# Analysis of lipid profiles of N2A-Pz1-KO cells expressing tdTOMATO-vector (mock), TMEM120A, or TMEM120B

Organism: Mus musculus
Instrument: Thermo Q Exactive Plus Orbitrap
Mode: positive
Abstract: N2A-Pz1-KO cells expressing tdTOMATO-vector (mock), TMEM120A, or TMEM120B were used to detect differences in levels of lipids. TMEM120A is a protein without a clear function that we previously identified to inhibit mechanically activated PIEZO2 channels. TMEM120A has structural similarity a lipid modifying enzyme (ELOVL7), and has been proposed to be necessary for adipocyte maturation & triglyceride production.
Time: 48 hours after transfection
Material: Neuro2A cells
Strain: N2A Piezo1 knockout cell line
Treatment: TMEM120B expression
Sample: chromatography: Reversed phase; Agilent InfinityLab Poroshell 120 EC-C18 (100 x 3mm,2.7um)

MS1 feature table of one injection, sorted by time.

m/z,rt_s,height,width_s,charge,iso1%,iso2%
870.655,845,1.8e5,12,-,-,-
801.110,845,1.7e5,5,-,-,-
488.467,845,1.1e5,3,-,-,-
607.389,845,9.7e4,3,-,-,-
799.605,845,6.1e5,9,-,-,-
607.377,845,3.0e5,5,-,-,-
826.570,845,2.5e5,5,-,-,-
821.587,845,2.4e5,14,-,-,-
568.556,845,2.3e5,7,-,-,-
686.555,845,2.0e5,10,-,-,-
332.148,845,1.5e5,4,-,-,-
806.625,846,4.0e5,13,-,-,-
921.639,846,1.6e5,8,-,-,-
779.577,846,7.7e5,13,-,-,-
872.636,846,7.3e5,20,1,56,-
889.735,846,6.2e5,11,-,-,-
826.631,846,4.1e5,14,-,-,-
709.514,847,7.4e5,14,-,-,-
778.589,847,2.7e5,12,-,-,-
608.377,847,9.4e4,6,-,-,-
875.719,847,3.7e5,12,-,-,-
694.495,847,2.2e5,8,-,-,-
982.269,847,1.8e5,11,-,-,-
722.526,847,1.7e5,11,-,-,-
567.553,848,7.8e5,11,-,-,-
978.317,848,5.1e5,11,-,-,-
806.361,848,2.6e5,8,-,-,-
807.630,848,2.3e5,11,-,-,-
891.741,848,1.2e5,4,-,-,-
800.107,848,4.9e5,9,-,-,-
721.506,848,2.6e5,14,1,38,103
563.464,848,2.4e5,10,-,-,-
782.650,848,1.7e5,11,-,-,-
588.531,848,1.0e5,5,-,-,-
548.539,849,4.2e5,11,-,-,-
820.583,849,3.5e5,13,-,-,-
619.569,849,2.1e5,15,-,-,-
710.517,849,1.9e5,8,-,-,-
793.629,849,1.6e5,7,-,-,-
798.589,849,6.4e5,9,-,-,-
774.654,849,4.9e5,5,-,-,-
541.482,849,3.0e5,12,1,37,-
847.688,849,2.2e5,12,-,-,-
846.669,849,1.8e5,8,-,-,-
851.655,849,1.7e5,13,-,-,-
687.441,849,1.5e5,7,-,-,-
787.912,849,1.4e5,8,-,-,-
922.651,849,1.4e5,14,-,-,-
516.498,849,1.3e5,4,-,-,-
860.614,849,1.3e5,6,-,-,-
833.672,849,1.1e5,8,-,-,-
875.691,850,2.6e5,10,-,-,-
776.555,850,2.5e5,11,-,-,-
607.379,850,2.2e5,6,-,-,-
499.471,850,1.0e5,8,-,-,-
776.616,850,7.4e5,13,-,-,-
605.532,850,1.9e5,16,-,-,-
606.552,850,1.5e5,6,-,-,-
686.555,850,1.4e5,5,-,-,-
496.508,850,1.3e5,5,-,-,-
845.608,850,1.2e5,9,-,-,-
605.521,850,1.1e5,5,-,-,-
813.115,851,3.8e5,6,-,-,-
596.524,851,2.2e5,10,-,-,-
833.648,851,1.3e5,4,-,-,-
740.557,851,1.2e5,9,-,-,-
805.357,851,5.5e5,13,-,-,-
738.548,851,1.6e5,5,-,-,-
923.655,851,1.3e5,4,-,-,-
552.314,851,1.3e5,5,-,-,-
574.555,851,1.3e5,10,-,-,-
670.444,852,2.2e5,4,-,-,-
605.549,852,2.1e5,14,-,-,-
590.483,852,1.8e5,11,-,-,-
819.665,852,1.5e5,7,-,-,-
740.521,852,1.4e5,17,-,-,-
860.672,852,8.7e4,6,-,-,-
777.619,852,3.7e5,12,1,33,-
946.717,852,2.2e5,11,1,70,-
564.467,852,1.5e5,7,-,-,-
915.751,852,1.3e5,8,-,-,-
658.561,852,1.2e5,12,-,-,-
808.664,852,1.2e5,6,-,-,-
893.665,853,1.8e5,4,-,-,-
860.636,853,1.7e5,15,-,-,-
696.613,853,1.3e5,5,-,-,-
767.540,853,1.2e5,18,-,-,-
874.686,853,4.0e5,11,-,-,-
782.596,853,2.5e5,8,-,-,-
756.552,853,1.4e5,4,-,-,-
846.600,853,1.1e5,6,-,-,-
723.599,853,8.9e4,4,-,-,-
592.565,854,7.1e5,10,-,-,-
589.479,854,4.3e5,10,-,-,-
644.581,854,3.7e5,9,-,-,-
972.733,854,2.5e5,9,-,-,-
620.597,854,1.0e5,7,-,-,-
759.221,854,4.4e5,11,-,-,-
522.596,854,9.3e4,13,-,-,-
567.498,855,3.2e5,9,1,44,-
905.352,855,1.3e5,9,-,-,-
777.559,855,1.3e5,4,-,-,-
658.540,855,4.8e5,12,1,50,-
892.662,855,2.5e5,17,-,-,-
1060.281,855,1.3e5,8,-,-,-
1077.307,855,1.1e5,7,-,-,-
510.524,855,1.0e5,6,-,-,-
835.724,855,8.9e4,6,-,-,-
878.683,856,2.5e5,13,-,-,-
593.513,856,2.3e5,12,1,39,-
645.585,856,1.6e5,14,-,-,-
689.643,856,1.6e5,9,-,-,-
574.482,856,1.5e5,10,-,-,-
822.600,856,5.1e5,13,1,52,-
760.219,856,3.6e5,10,1,50,-
367.335,856,1.5e5,13,-,-,-
589.418,856,1.5e5,9,-,-,-
779.608,856,1.4e5,4,-,-,-
710.556,856,1.4e5,6,-,-,-
897.638,856,1.2e5,8,-,-,-
587.533,856,1.2e5,9,-,-,-
311.257,857,3.3e5,12,1,21,-
593.569,857,2.6e5,11,-,-,-
758.595,857,2.5e5,7,-,-,-
708.580,857,1.9e5,14,-,-,-
973.737,857,1.6e5,10,-,-,-
670.946,857,1.2e5,4,-,-,-
901.671,857,1.1e5,6,-,-,-
716.521,857,1.0e5,7,-,-,-
848.692,857,8.3e4,5,-,-,-
758.221,858,7.7e5,10,-,-,-
688.571,858,3.3e5,15,-,-,-
861.740,858,1.6e5,10,-,-,-
616.498,858,1.5e5,8,-,-,-
757.620,858,9.5e4,8,-,-,-
575.503,858,4.4e5,12,1,54,-
1177.828,858,2.8e5,9,-,-,-
646.561,858,2.3e5,11,-,-,-
793.118,858,2.1e5,6,-,-,-
752.632,858,1.8e5,10,-,-,-
694.597,859,2.3e5,11,-,-,-
580.566,859,2.1e5,11,1,61,-
719.600,859,1.9e5,6,-,-,-
846.654,859,1.6e5,12,-,-,-
849.740,859,1.3e5,9,-,-,-
537.878,859,1.0e5,8,-,-,-
862.687,859,9.2e4,4,-,-,-
684.555,859,4.1e5,11,1,61,-
615.495,859,4.0e5,10,-,-,-
896.634,859,1.8e5,12,-,-,-
670.597,859,1.5e5,16,-,-,-
749.295,859,9.4e4,9,-,-,-
572.524,860,4.2e5,11,1,41,-
539.503,860,1.0e5,3,-,-,-
647.564,860,1.0e5,12,-,-,-
832.262,860,8.5e4,7,-,-,-
718.597,860,5.2e5,11,-,-,-
698.254,860,2.5e5,11,-,-,-
810.652,860,1.9e5,13,-,-,-
589.919,860,1.7e5,3,-,-,-
638.571,860,1.1e5,9,-,-,-
332.149,860,1.1e5,22,-,-,-
632.582,860,8.4e4,6,-,-,-
1178.831,861,2.3e5,13,-,-,-
832.688,861,1.7e5,12,1,54,-
784.611,861,1.5e5,6,-,-,-
624.420,861,1.4e5,9,-,-,-
542.514,861,1.3e5,18,-,-,-
695.600,861,1.3e5,9,-,-,-
877.661,861,1.2e5,10,-,-,-
700.251,861,1.1e5,9,-,-,-
744.611,861,1.1e5,5,-,-,-
825.683,861,9.7e4,6,-,-,-
461.366,861,9.6e4,18,-,-,-
750.541,861,9.0e4,5,-,-,-
848.651,861,2.9e5,13,1,65,-
875.755,861,2.4e5,9,1,53,-
652.670,861,2.1e5,5,-,-,-
666.686,861,1.7e5,9,-,-,-
304.247,861,1.1e5,12,-,-,-
862.744,861,8.3e4,9,-,-,-
719.600,862,2.2e5,5,-,-,-
793.640,862,1.6e5,13,-,-,-
714.587,862,1.4e5,23,-,-,-
720.613,862,1.3e5,5,-,-,-
311.330,862,1.1e5,7,-,-,-
1136.801,862,8.8e4,7,-,-,-
607.590,862,4.6e5,10,1,23,-
495.524,862,2.2e5,11,-,-,-
766.654,862,1.2e5,9,-,-,-
838.558,862,9.5e4,5,-,-,-
807.134,862,9.3e4,4,-,-,-
825.654,863,5.1e5,12,1,32,-
735.597,863,2.7e5,13,-,-,-
480.513,863,2.2e5,9,-,-,-
699.255,863,1.8e5,9,-,-,-
731.605,863,1.6e5,19,-,-,-
478.497,863,1.5e5,8,-,-,-
665.510,863,1.5e5,17,-,-,-
624.922,863,1.2e5,9,-,-,-
